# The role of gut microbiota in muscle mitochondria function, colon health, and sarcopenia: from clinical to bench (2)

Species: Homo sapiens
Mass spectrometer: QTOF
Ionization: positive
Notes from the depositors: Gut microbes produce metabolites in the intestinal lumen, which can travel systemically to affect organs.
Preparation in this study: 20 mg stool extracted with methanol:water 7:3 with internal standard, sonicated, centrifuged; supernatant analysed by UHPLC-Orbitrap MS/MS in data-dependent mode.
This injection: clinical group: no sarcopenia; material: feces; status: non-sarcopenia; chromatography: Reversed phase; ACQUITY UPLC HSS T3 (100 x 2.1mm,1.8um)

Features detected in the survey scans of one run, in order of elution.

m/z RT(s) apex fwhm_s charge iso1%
281.2 403 3.1e2 13 - -
256.3 404 3.1e2 3 - -
187.1 404 3.0e2 4 - -
283.2 404 3.6e2 11 - -
293.2 405 9.0e2 6 - -
275.3 405 7.4e2 7 - -
253.2 405 4.2e2 7 - -
318.3 406 1.7e3 4 - -
328.2 406 8.0e2 47 - -
316.3 406 3.2e2 3 - -
364.3 406 3.1e2 5 - -
241.1 407 4.4e2 8 - -
269.2 411 2.3e2 4 - -
333.2 412 9.9e2 73 - -
97.1 412 3.6e2 3 - -
107.1 412 2.9e2 12 - -
291.2 412 1.6e3 4 - -
109.1 412 3.8e2 3 - -
187.1 412 2.5e2 5 - -
385.4 413 4.3e2 4 - -
426.3 414 7.4e2 3 - -
319.2 414 8.1e2 3 - -
359.2 414 6.5e2 3 - -
296.3 414 5.1e2 2 - -
81.0 414 4.1e2 12 - -
277.2 415 5.0e2 24 - -
181.0 415 1.6e3 85 - -
655.3 415 8.3e2 3 - -
457.3 415 5.8e2 4 - -
95.1 416 3.0e2 3 - -
295.2 416 8.6e2 2 - -
293.2 417 1.0e3 18 - -
130.2 419 4.1e2 46 - -
253.2 420 6.4e2 16 - -
311.2 420 6.1e2 65 - -
241.1 421 3.5e2 12 - -
159.0 422 4.6e2 7 - -
289.2 422 3.4e2 2 - -
325.2 422 3.1e2 3 - -
365.2 422 3.0e2 6 - -
